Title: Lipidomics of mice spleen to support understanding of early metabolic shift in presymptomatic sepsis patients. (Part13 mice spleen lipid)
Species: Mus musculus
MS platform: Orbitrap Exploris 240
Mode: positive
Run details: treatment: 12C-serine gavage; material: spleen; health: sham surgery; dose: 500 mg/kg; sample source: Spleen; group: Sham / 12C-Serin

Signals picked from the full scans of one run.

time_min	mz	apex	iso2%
3.15	961.181	2.1e5	-
3.15	838.562	2.1e5	-
3.15	931.535	2.1e5	-
3.15	539.325	1.9e5	-
3.15	1034.677	1.9e5	-
3.15	857.496	1.9e5	-
3.15	876.526	1.8e5	-
3.15	806.512	1.8e5	-
3.15	458.233	1.7e5	-
3.15	461.241	1.7e5	-
3.16	202.078	1.6e6	-
3.16	503.329	4.3e5	-
3.16	825.535	4.1e5	-
3.16	460.259	3.6e5	-
3.16	203.086	3.3e5	-
3.16	525.311	1.9e5	-
3.17	690.140	6.2e5	41
3.17	453.253	3.3e5	-
3.17	331.248	2.8e5	-
3.17	654.332	2.5e5	-
3.17	855.492	2.4e5	-
3.17	593.442	2.3e5	-
3.17	707.602	2.1e5	-
3.17	849.518	2.1e5	-
3.17	725.611	1.9e5	-
3.18	511.257	8.3e5	-
3.18	429.279	3.3e5	-
3.18	792.514	2.7e5	-
3.18	610.490	2.1e5	-
3.20	336.326	5.3e5	-
3.20	769.672	3.8e5	-
3.20	571.430	3.3e5	-
3.20	597.116	2.3e5	44
3.20	595.207	1.7e5	-
3.21	770.668	1.5e6	13
3.21	593.158	7.3e5	-
3.21	784.686	5.5e5	-
3.21	797.703	5.4e5	-
3.21	716.401	3.4e5	-
3.21	642.175	2.3e5	-
3.21	283.175	1.9e5	-
3.21	579.106	1.9e5	47
3.22	772.464	4.4e5	25
3.22	657.227	3.7e5	-
3.22	482.405	2.7e5	-
3.23	429.089	1.5e6	22
3.23	505.178	7.2e5	27
3.23	564.251	4.2e5	-
3.23	357.300	2.0e5	-
3.23	616.463	1.9e5	-
3.24	550.236	1.7e6	33
3.24	526.199	7.7e5	-
3.24	449.115	7.1e5	-
3.24	403.278	4.4e5	-
3.24	549.416	4.0e5	-
3.24	379.282	3.9e5	-
3.24	635.129	3.2e5	-
3.24	672.218	3.1e5	-
3.24	686.236	2.7e5	-
3.24	636.130	2.7e5	-
3.24	687.238	2.4e5	-
3.24	359.029	2.3e5	-
3.24	651.103	2.0e5	-
3.24	558.421	1.9e5	-
3.24	596.473	1.9e5	-
3.24	637.128	1.9e5	-
3.24	566.463	1.8e5	-
3.25	630.172	8.7e5	51
3.25	658.203	8.5e5	33
3.25	436.342	2.6e5	-
3.25	512.416	2.4e5	-
3.25	528.410	1.9e5	-
3.25	523.097	1.9e5	-
3.26	447.099	1.1e6	24
3.26	559.132	7.8e5	29
3.26	575.105	6.4e5	41
3.26	596.223	5.8e5	29
3.26	464.374	5.2e5	-
3.26	391.285	5.0e5	-
3.26	413.266	4.3e5	-
3.26	537.148	3.5e5	25
3.26	570.458	2.2e5	-
3.26	976.536	1.9e5	61
3.27	582.208	1.3e6	32
3.27	503.108	9.3e5	-
3.27	504.108	5.9e5	18
3.27	415.038	2.9e5	25
3.27	496.421	2.0e5	-
3.27	222.113	1.9e5	-
3.27	512.449	1.7e5	-
3.28	524.129	1.2e6	32
3.28	507.103	7.8e5	26
3.28	778.211	5.7e5	63
3.28	656.226	5.7e5	-
3.28	527.403	2.3e5	-
3.28	614.484	1.9e5	-
3.29	568.192	5.6e5	37
3.29	521.117	4.0e5	-
3.29	214.918	2.1e5	-
3.29	505.086	1.9e5	-
3.29	658.226	1.7e5	-
3.29	632.193	1.7e5	-
3.31	505.390	2.2e5	-
3.31	522.436	1.7e5	-
3.32	440.358	1.8e5	-
3.32	242.121	1.7e5	-
3.33	241.180	1.8e6	-
3.33	414.358	4.9e5	-
3.33	301.237	2.4e5	-
3.34	388.342	1.2e6	-
3.34	402.358	5.5e5	-
3.34	458.420	1.9e5	-
3.34	556.442	1.9e5	-
3.35	593.158	4.8e5	36
3.35	360.363	4.5e5	-
3.35	602.433	3.7e5	-
3.36	593.403	2.8e5	-
3.36	476.395	1.8e5	-
3.37	588.447	4.1e5	-
3.37	644.513	2.5e5	-
3.39	778.211	2.8e5	-
3.41	452.446	7.5e5	-
3.43	340.285	2.6e5	-
3.43	552.462	1.8e5	-
3.44	297.082	1.2e6	-
3.44	355.070	8.0e5	18
3.44	299.062	6.0e5	13
3.44	461.151	3.2e5	26
3.44	506.209	2.7e5	22
3.44	298.082	2.7e5	-
3.44	499.107	2.3e5	-
3.44	281.051	2.1e5	-
3.44	299.079	1.8e5	-
3.45	656.226	7.8e5	-
3.45	521.118	6.4e5	27
3.45	593.158	6.1e5	-
3.45	431.068	6.0e5	22
3.45	670.242	3.6e5	-
3.45	759.566	3.0e5	27
3.45	649.124	2.7e5	-
3.45	684.258	2.3e5	-
3.45	611.167	2.2e5	-
3.45	429.089	2.0e5	-
3.46	658.204	2.0e6	43
3.46	538.145	1.7e6	32
3.46	595.135	9.3e5	-
3.46	672.219	7.6e5	45
3.46	635.128	6.9e5	42
3.46	596.136	5.9e5	-
3.46	651.102	5.7e5	51
3.46	597.135	3.7e5	-
3.46	686.234	2.8e5	-
3.46	523.095	2.0e5	-
3.46	875.295	1.7e5	52
3.48	812.567	3.0e5	-
3.48	756.505	2.5e5	-
3.52	512.468	5.3e5	-
3.52	558.405	3.7e5	-
3.53	690.140	2.1e5	55
3.55	518.376	4.4e5	-
3.56	473.318	1.4e6	-
3.56	438.379	2.3e5	-
3.56	532.391	2.3e5	-
3.57	368.425	1.7e6	4
3.57	566.176	1.7e6	34
3.57	584.452	8.1e5	-
3.57	223.064	5.6e5	-
3.57	282.905	2.6e5	-
3.57	683.314	1.7e5	-
3.58	299.062	7.6e5	-
3.58	580.192	4.7e5	36
3.58	297.082	4.7e5	-
3.58	559.074	3.7e5	39
3.58	503.107	3.6e5	22
3.58	225.043	1.9e5	-
3.58	300.061	1.7e5	-
3.59	281.051	2.0e5	-
3.62	355.070	4.3e5	-
3.63	478.178	4.2e5	22
3.64	362.298	2.1e6	-
3.64	688.162	2.4e5	47
3.65	694.417	3.2e5	-
3.65	621.328	2.5e5	-
3.66	562.402	1.2e6	-
3.66	489.313	5.3e5	-
3.67	534.371	2.5e5	-
3.68	517.355	1.9e5	-
3.70	481.284	1.7e6	-
3.70	560.423	8.6e5	-
3.70	497.258	7.3e5	-
3.70	546.407	7.0e5	-
3.70	490.345	2.2e5	-
3.74	729.225	1.9e6	-
3.74	224.063	1.2e6	-
3.74	746.224	1.1e6	-
3.74	281.052	1.0e6	-
3.74	227.452	9.6e5	-
3.75	717.230	2.1e6	-
3.75	743.241	1.8e6	-
3.75	227.449	1.5e6	-
3.75	431.086	1.4e6	-
3.75	268.978	1.0e6	-
3.76	519.139	1.7e6	-
3.78	633.151	1.6e6	-
3.78	649.123	1.1e6	-
3.80	521.118	1.1e6	-
3.81	482.405	2.8e5	-
3.82	468.389	1.8e5	-
3.84	389.397	3.0e5	-
3.85	499.334	1.0e6	-
3.85	544.391	3.5e5	-
3.86	354.409	1.6e6	-
3.86	419.350	2.2e5	-
3.86	566.441	1.8e5	-
3.86	759.903	1.7e5	-
3.89	669.152	1.9e5	-
3.92	360.324	9.3e5	-
3.92	422.294	3.3e5	-
3.92	321.315	2.6e5	-
3.92	376.298	1.9e5	-
3.92	697.658	1.8e5	-
3.94	860.544	7.0e5	16
3.94	560.423	4.6e5	-
3.94	487.334	2.5e5	-
3.96	716.193	1.9e5	47
4.01	886.559	2.5e5	-
4.02	300.145	3.2e5	-
4.02	371.240	3.2e5	-
4.02	214.918	2.2e5	-
4.04	760.255	9.5e5	47
4.04	822.147	7.0e5	64
4.04	706.193	5.8e5	23
4.04	236.168	2.1e5	-
4.05	586.439	1.8e6	9
4.05	513.349	1.1e6	7
4.05	669.155	1.0e6	52
4.05	732.223	1.0e6	53
4.05	709.148	4.6e5	48
4.05	746.238	4.5e5	49
4.05	558.405	3.0e5	-
4.06	836.544	1.1e6	15
4.06	572.421	3.2e5	-
4.06	725.121	2.3e5	53
4.07	819.517	1.8e5	-
4.08	538.181	8.8e5	30
4.08	398.399	5.6e5	-
4.08	656.226	2.0e5	-
4.09	470.420	1.1e6	-
4.09	543.510	5.2e5	-
4.09	492.403	5.0e5	-
4.09	852.230	4.7e5	67
4.09	460.363	2.1e5	-
4.11	746.260	2.0e5	-
4.11	471.299	1.9e5	-
4.12	595.137	1.4e6	32
4.12	730.245	1.1e6	48
4.12	338.342	8.1e5	-
4.12	505.087	6.0e5	33
4.12	312.326	4.8e5	-
4.12	706.211	4.6e5	-
4.12	723.143	3.5e5	50
4.12	707.169	3.2e5	44
4.12	577.127	3.2e5	-
4.12	685.185	3.0e5	-
4.12	686.187	2.4e5	-
4.12	489.055	2.3e5	-
4.16	503.107	6.4e5	29
4.16	638.271	6.0e5	38
4.16	617.153	3.6e5	51
4.17	202.078	1.6e6	-
4.17	598.149	4.8e5	41
4.17	299.062	4.6e5	-
4.17	203.086	3.5e5	-
4.17	355.070	2.0e5	-
4.17	373.099	1.9e5	-
4.17	623.235	1.7e5	-
4.17	797.929	1.7e5	-
4.18	1006.767	8.6e5	18
4.18	594.159	1.8e5	-
4.19	822.147	5.7e5	-
4.19	823.148	5.0e5	42
4.19	336.260	4.9e5	-
4.19	934.639	2.6e5	-
4.20	642.211	8.5e5	42
4.21	538.447	2.1e5	-
4.21	431.309	1.9e5	-
4.22	862.559	2.1e5	-
4.22	586.438	2.0e5	-
4.24	852.230	2.7e5	68
4.26	730.245	3.8e5	-
4.27	758.276	2.4e5	49
4.28	812.544	1.3e6	13
4.28	795.517	3.5e5	12
4.28	817.499	1.9e5	-
4.30	538.181	6.4e5	31
4.30	429.089	1.8e5	-
4.33	886.559	2.6e5	21
4.33	598.148	1.9e5	41
4.34	856.512	2.8e5	18
4.34	422.247	2.4e5	-
4.36	670.468	1.6e6	11
4.36	712.515	3.8e5	-
4.36	653.441	2.6e5	-
4.37	822.147	7.6e5	61
4.37	698.499	5.9e5	11
4.37	838.559	3.8e5	16
4.37	819.243	2.5e5	-
4.37	574.438	2.3e5	-
4.37	850.179	2.0e5	-
4.37	851.177	2.0e5	36
4.38	667.177	4.5e5	-
4.38	714.250	2.7e5	57
4.38	669.176	2.1e5	-
4.38	222.112	2.0e5	-
4.39	804.227	6.5e5	61
4.39	727.143	4.8e5	57
4.39	818.241	2.4e5	-
4.40	790.212	2.1e6	55
4.40	503.887	8.6e5	-
4.40	783.110	7.5e5	66
4.40	852.230	2.3e5	74
4.41	1006.769	3.3e5	19
4.41	808.223	2.2e5	-
4.42	668.178	3.7e5	-
4.42	731.246	2.2e5	-
4.42	337.274	2.2e5	-
4.42	836.254	1.7e5	61
4.43	788.544	1.1e6	14
4.43	496.472	3.9e5	-
4.43	771.517	3.8e5	-
4.43	780.191	3.7e5	58
4.43	793.499	1.9e5	-
4.46	445.120	1.5e6	26
4.47	580.228	8.0e5	34
4.47	355.070	3.9e5	16
4.47	221.084	2.8e5	-
4.47	239.095	2.5e5	-
4.47	535.170	2.4e5	-
4.47	924.559	1.9e5	-
4.48	972.164	3.3e5	84
4.49	422.399	1.6e6	5
4.49	711.345	2.0e5	-
4.49	767.407	1.8e5	-
4.51	857.615	8.7e5	19
4.51	842.579	3.8e5	-
4.51	806.508	2.2e5	-
4.51	219.174	1.8e5	-
4.52	843.602	1.2e6	18
4.52	828.565	2.5e5	-
4.52	827.567	2.0e5	-
4.54	823.604	8.9e5	14
4.54	283.175	1.9e5	-
4.55	412.306	4.0e5	-
4.55	299.062	4.0e5	14
4.55	297.082	3.4e5	-
4.55	501.390	1.9e5	-
4.55	438.379	1.8e5	-
4.57	595.137	2.0e6	43
4.57	640.195	1.6e6	43
4.57	654.210	2.6e5	-
4.57	836.958	2.2e5	-
4.57	862.560	2.0e5	-
4.58	736.543	2.1e5	-
4.58	228.105	1.7e5	-
4.60	658.439	8.1e5	-
4.61	585.349	3.5e5	-
4.61	832.511	3.1e5	-
4.64	743.174	1.8e5	53
4.68	888.575	4.4e5	-
4.69	900.560	1.9e5	-
4.76	225.043	2.0e6	-
4.76	223.064	1.8e6	-
4.76	429.089	1.8e6	-
4.76	268.978	1.5e6	-
4.76	519.138	1.3e6	-
4.76	227.448	1.2e6	-
4.76	285.009	1.2e6	-
4.76	503.107	1.1e6	-
4.78	389.112	2.1e6	-
4.78	817.259	1.7e6	-
4.79	227.453	8.3e5	-
4.79	297.082	7.7e5	-
4.80	703.215	7.9e5	-
4.82	712.515	1.6e6	-
4.84	704.213	4.9e5	-
4.84	740.547	3.0e5	-
4.85	552.197	2.0e6	35
4.85	838.559	1.2e6	-
4.85	613.164	2.2e5	-
4.85	914.195	2.1e5	-
4.86	376.313	1.1e6	-
4.86	913.196	2.0e5	-
4.86	629.196	1.8e5	-
4.87	573.126	2.0e5	-
4.88	588.454	3.1e5	-
4.88	515.365	1.8e5	-
4.90	228.105	2.0e5	-
4.92	628.195	2.6e5	-
4.92	608.465	2.1e5	-
4.93	745.154	9.0e5	-
